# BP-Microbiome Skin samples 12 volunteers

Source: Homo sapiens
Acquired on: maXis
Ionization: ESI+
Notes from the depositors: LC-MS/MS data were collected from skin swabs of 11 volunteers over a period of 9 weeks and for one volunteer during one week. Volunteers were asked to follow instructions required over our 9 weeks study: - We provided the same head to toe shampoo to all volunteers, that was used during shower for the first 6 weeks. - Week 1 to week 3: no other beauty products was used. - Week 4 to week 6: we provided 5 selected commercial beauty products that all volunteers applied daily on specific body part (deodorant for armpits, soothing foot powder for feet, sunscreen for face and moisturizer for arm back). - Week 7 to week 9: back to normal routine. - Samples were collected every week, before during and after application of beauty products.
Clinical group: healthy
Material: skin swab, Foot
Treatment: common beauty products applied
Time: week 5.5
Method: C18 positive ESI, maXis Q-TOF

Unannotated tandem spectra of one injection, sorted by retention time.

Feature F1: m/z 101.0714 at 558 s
+++ (>25%) | 101.073,100.115

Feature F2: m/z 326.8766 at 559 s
+++ (>25%) | 90.976,158.965,233.901,208.907,284.918,311.285,290.217,311.205,184.887,235.909

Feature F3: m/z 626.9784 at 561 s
+++ (>25%) | 115.111,101.096,117.091,299.251,320.233,243.180,608.558,174.162,133.089,137.105

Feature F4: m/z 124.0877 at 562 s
+++ (>25%) | 124.088
++ (5-25%) | 123.965,123.090,124.034

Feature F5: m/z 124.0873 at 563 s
+++ (>25%) | 124.087
++ (5-25%) | 123.970,123.093,124.031

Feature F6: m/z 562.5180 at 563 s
+++ (>25%) | 562.523,226.961,262.258,346.791,324.305,544.521,326.873,140.068,546.507,280.267

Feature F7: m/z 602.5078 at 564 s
+++ (>25%) | 602.511,411.357,336.802,243.148,320.859,325.225,172.106,412.403,212.175,223.167

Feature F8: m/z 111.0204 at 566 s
+++ (>25%) | 109.019,106.014,88.000,101.132

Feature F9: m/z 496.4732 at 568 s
+++ (>25%) | 158.964,89.057,133.085,258.013,451.381,284.819,479.465,190.900,480.397,344.821

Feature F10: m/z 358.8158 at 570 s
+++ (>25%) | 191.899,242.838,163.079,330.766,285.129,255.207,184.886,80.945,357.182,242.872

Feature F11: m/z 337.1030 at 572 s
+++ (>25%) | 167.928,250.941,190.909,277.123,97.100,223.203,160.085,321.187,335.104,80.952

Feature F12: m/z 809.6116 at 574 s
+++ (>25%) | 262.199,301.697,99.083,665.470,179.068,243.182,806.894,307.272,347.235,180.083

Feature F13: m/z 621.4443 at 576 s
+++ (>25%) | 621.451
++ (5-25%) | 619.454,216.923,209.123,222.156,200.951,436.271,228.923,82.946,284.919

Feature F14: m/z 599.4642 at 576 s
+++ (>25%) | 411.362,412.365
++ (5-25%) | 413.366,366.883,206.926,411.411,298.859
+ (<5%) | 317.166,336.919,411.297

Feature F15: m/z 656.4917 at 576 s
+++ (>25%) | 269.722,656.485,173.158,231.194,158.962,489.871,117.092,330.253,190.905,366.800

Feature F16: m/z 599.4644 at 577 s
+++ (>25%) | 411.362,412.363,537.432,184.882,566.475,88.978,99.079,434.753,296.867,284.810

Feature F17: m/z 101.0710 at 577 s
+++ (>25%) | 101.070,77.581

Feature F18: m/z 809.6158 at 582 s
+++ (>25%) | 809.611,173.151,564.386,166.130,310.206,389.773,268.121,231.197,269.717,269.930

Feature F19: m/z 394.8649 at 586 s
+++ (>25%) | 226.947,90.976,158.961,125.128,162.134,353.940,350.876,184.885,241.191,120.985

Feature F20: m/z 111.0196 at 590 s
+++ (>25%) | 97.954

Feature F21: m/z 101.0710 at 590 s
+++ (>25%) | 101.071,101.093

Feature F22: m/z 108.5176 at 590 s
+++ (>25%) | 108.079

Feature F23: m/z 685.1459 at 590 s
+++ (>25%) | 173.153,101.093,115.114,505.345,186.132,166.129,446.914,578.426,329.206,214.155

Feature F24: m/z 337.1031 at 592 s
+++ (>25%) | 337.101,200.951,184.895,319.074,270.891,335.253,200.855,197.109,270.969,226.949

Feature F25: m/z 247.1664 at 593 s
+++ (>25%) | 124.087,247.170,194.996,165.118,124.107
++ (5-25%) | 107.966,135.964
+ (<5%) | 117.020

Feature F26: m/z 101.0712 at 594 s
+++ (>25%) | 101.070
++ (5-25%) | 100.954

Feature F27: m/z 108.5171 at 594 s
+++ (>25%) | 98.013,108.520
++ (5-25%) | 85.434

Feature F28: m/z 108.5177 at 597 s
+++ (>25%) | 98.013
++ (5-25%) | 89.008,107.016,106.015,97.010,92.948,89.963,90.946,91.961
+ (<5%) | 98.125

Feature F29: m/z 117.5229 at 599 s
+++ (>25%) | 106.019,99.969,98.960

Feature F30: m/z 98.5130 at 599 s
+++ (>25%) | 87.004,96.010
++ (5-25%) | 97.008,88.023,77.999,79.018,95.012,86.007
+ (<5%) | 78.979,88.008

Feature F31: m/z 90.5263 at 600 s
+++ (>25%) | 88.024
++ (5-25%) | 79.019,87.005

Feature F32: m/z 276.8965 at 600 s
+++ (>25%) | 253.880,276.899,254.883,215.902,235.867,180.892
++ (5-25%) | 255.915,197.892,253.921,179.880
